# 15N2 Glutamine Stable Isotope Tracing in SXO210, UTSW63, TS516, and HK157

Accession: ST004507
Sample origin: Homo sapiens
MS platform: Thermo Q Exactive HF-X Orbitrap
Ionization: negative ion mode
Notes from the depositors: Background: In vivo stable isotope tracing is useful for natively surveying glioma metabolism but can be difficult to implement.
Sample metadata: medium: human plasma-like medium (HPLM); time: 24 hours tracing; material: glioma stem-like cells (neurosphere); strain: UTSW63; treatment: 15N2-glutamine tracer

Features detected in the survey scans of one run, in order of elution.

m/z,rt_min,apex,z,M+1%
236.023,9.97,4.4e5,1,7
241.980,9.97,1.2e5,-,-
110.940,9.97,9.5e4,-,-
155.037,9.97,3.9e4,-,-
194.906,10.03,7.3e5,-,-
589.072,10.03,5.0e4,-,-
169.015,10.05,9.2e5,-,-
225.005,10.05,1.9e5,-,-
209.934,10.05,8.1e4,-,-
588.075,10.05,5.0e4,-,-
235.953,10.07,1.5e5,-,-
208.934,10.09,8.3e5,-,-
210.931,10.09,3.3e5,-,-
246.981,10.09,1.5e5,-,-
351.012,10.09,7.9e4,-,-
174.954,10.11,1.6e5,-,-
118.969,10.11,7.1e4,-,-
114.936,10.11,6.1e4,-,-
288.909,10.11,5.9e4,-,-
286.973,10.11,5.5e4,-,-
141.048,10.11,4.9e4,-,-
298.931,10.11,4.2e4,-,-
168.981,10.13,8.0e5,-,-
215.032,10.13,6.6e5,-,-
154.947,10.13,5.3e5,-,-
232.924,10.13,3.6e5,-,-
217.029,10.13,1.8e5,-,-
254.961,10.13,7.7e4,-,-
233.924,10.13,5.6e4,-,-
313.931,10.13,5.2e4,-,-
328.984,10.13,5.1e4,-,-
156.944,10.13,4.3e4,-,-
366.986,10.13,4.2e4,-,-
360.932,10.13,4.0e4,-,-
286.912,10.15,1.5e5,-,-
236.918,10.15,8.4e4,-,-
278.929,10.15,6.1e4,-,-
155.947,10.15,5.6e4,-,-
318.921,10.15,5.5e4,-,-
141.020,10.15,4.1e4,-,-
286.916,10.17,6.5e4,-,-
181.000,10.21,3.0e5,-,-
137.003,10.21,2.0e5,-,-
174.962,10.21,4.1e4,-,-
169.015,10.23,8.9e5,-,-
149.009,10.25,1.1e5,-,-
284.983,10.25,9.7e4,-,-
460.998,10.25,7.3e4,-,-
378.995,10.25,7.2e4,-,-
184.985,10.25,7.0e4,-,-
140.986,10.25,5.6e4,-,-
203.056,10.25,4.0e4,-,-
341.039,10.27,5.3e5,1,14
347.047,10.27,3.8e5,1,10
363.021,10.27,3.0e5,-,-
326.062,10.27,2.2e5,1,12
342.036,10.27,8.8e4,-,-
429.050,10.27,8.8e4,-,-
445.024,10.27,8.8e4,-,-
629.156,10.27,6.8e4,-,-
467.006,10.27,5.9e4,-,-
348.044,10.27,5.3e4,-,-
147.043,10.27,5.1e4,-,-
364.018,10.27,5.1e4,-,-
197.958,10.27,4.2e4,-,-
385.003,10.27,4.0e4,-,-
194.906,10.29,9.0e5,-,-
96.009,10.29,6.0e5,-,-
191.019,10.29,4.7e5,-,-
261.072,10.29,4.4e5,-,-
146.046,10.29,4.0e5,-,-
226.035,10.29,2.3e5,-,-
241.083,10.29,1.0e5,-,-
129.032,10.29,9.0e4,-,-
155.046,10.29,8.8e4,-,-
176.994,10.29,8.0e4,-,-
158.009,10.29,7.8e4,-,-
102.056,10.29,7.6e4,-,-
182.046,10.29,7.0e4,-,-
407.057,10.29,6.2e4,-,-
129.038,10.29,6.1e4,-,-
604.070,10.29,4.5e4,-,-
75.772,10.29,4.1e4,-,-
288.949,10.31,5.1e5,-,-
98.956,10.31,2.8e5,-,-
403.008,10.31,1.8e5,-,-
247.057,10.31,1.8e5,-,-
210.972,10.31,1.7e5,-,-
445.014,10.31,1.3e5,-,-
287.953,10.31,1.2e5,-,-
198.954,10.31,1.0e5,-,-
270.939,10.31,8.4e4,-,-
607.174,10.31,7.8e4,-,-
289.949,10.31,5.8e4,-,-
466.996,10.31,5.5e4,-,-
113.035,10.31,5.2e4,-,-
209.976,10.31,4.8e4,-,-
132.995,10.31,4.1e4,-,-
423.033,10.33,2.1e5,-,-
204.989,10.33,1.3e5,-,-
460.988,10.33,1.2e5,-,-
366.926,10.33,1.0e5,-,-
482.970,10.33,8.1e4,-,-
439.006,10.33,8.0e4,-,-
354.061,10.35,1.8e5,-,-
210.008,10.35,9.0e4,-,-
154.918,10.35,6.6e4,-,-
98.967,10.35,6.3e4,-,-
251.032,10.35,5.0e4,-,-
261.036,10.35,4.1e4,-,-
118.942,10.36,8.2e5,-,-
232.883,10.36,7.2e5,-,-
196.923,10.36,5.9e5,-,-
98.964,10.36,2.6e5,-,-
137.003,10.36,2.3e5,-,-
97.959,10.36,2.2e5,-,-
196.885,10.36,1.6e5,-,-
312.894,10.36,1.4e5,-,-
175.937,10.36,1.2e5,-,-
374.814,10.36,1.1e5,-,-
296.921,10.36,8.8e4,-,-
390.788,10.36,8.2e4,-,-
156.927,10.36,6.6e4,-,-
356.888,10.36,5.7e4,-,-
430.863,10.36,4.9e4,-,-
300.892,10.36,4.9e4,-,-
605.067,10.36,4.8e4,-,-
240.937,10.36,4.3e4,-,-
426.998,10.36,4.2e4,-,-
200.945,10.38,4.0e5,-,-
276.847,10.38,3.7e5,-,-
389.050,10.38,3.2e5,-,-
238.891,10.38,3.0e5,-,-
218.944,10.38,3.0e5,-,-
134.916,10.38,2.7e5,-,-
254.865,10.38,2.4e5,-,-
253.914,10.38,2.1e5,-,-
336.859,10.38,1.9e5,-,-
178.963,10.38,1.9e5,-,-
218.905,10.38,1.8e5,-,-
359.040,10.38,1.5e5,-,-
292.821,10.38,1.4e5,-,-
298.922,10.38,1.2e5,-,-
472.782,10.38,1.1e5,-,-
224.828,10.38,1.0e5,-,-
352.833,10.38,9.9e4,-,-
396.796,10.38,9.9e4,-,-
217.948,10.38,8.8e4,-,-
358.840,10.38,8.8e4,-,-
418.778,10.38,7.7e4,-,-
176.933,10.38,7.7e4,-,-
234.879,10.38,6.4e4,-,-
278.911,10.38,6.0e4,-,-
109.040,10.38,5.9e4,-,-
294.993,10.38,5.2e4,-,-
342.876,10.38,5.1e4,-,-
308.048,10.38,5.0e4,-,-
434.752,10.38,4.7e4,-,-
181.937,10.38,4.6e4,-,-
367.105,10.38,4.1e4,-,-
304.887,10.38,4.0e4,-,-
270.925,10.40,5.3e5,-,-
260.873,10.40,2.4e5,-,-
254.911,10.40,1.8e5,-,-
330.892,10.40,1.8e5,-,-
348.902,10.40,1.5e5,-,-
358.850,10.40,8.0e4,-,-
374.824,10.40,6.5e4,-,-
311.030,10.40,6.4e4,-,-
232.893,10.40,6.1e4,-,-
256.911,10.40,5.6e4,-,-
271.925,10.40,5.5e4,-,-
372.970,10.40,5.3e4,-,-
330.863,10.40,5.1e4,-,-
73.041,10.40,4.2e4,-,-
314.889,10.40,4.2e4,-,-
291.083,10.42,8.8e5,1,9
289.067,10.42,4.6e5,-,-
200.986,10.42,2.3e5,-,-
282.948,10.42,8.1e4,-,-
254.991,10.42,7.6e4,-,-
88.989,10.42,4.2e4,-,-
266.151,10.42,3.8e4,-,-
116.928,10.44,5.9e5,-,-
138.970,10.44,5.2e5,-,-
115.999,10.44,3.3e5,-,-
271.057,10.44,2.9e5,-,-
132.030,10.44,1.3e5,-,-
314.896,10.44,5.4e4,-,-
160.025,10.44,4.0e4,-,-
369.005,10.44,3.9e4,-,-
208.934,10.46,6.8e5,-,-
96.969,10.50,5.4e5,-,-
172.999,10.50,3.9e4,-,-
156.991,10.52,8.4e5,-,-
136.999,10.52,8.0e5,-,-
154.947,10.52,6.4e5,-,-
174.954,10.52,1.7e5,-,-
356.898,10.52,5.1e4,-,-
154.062,10.52,3.9e4,-,-
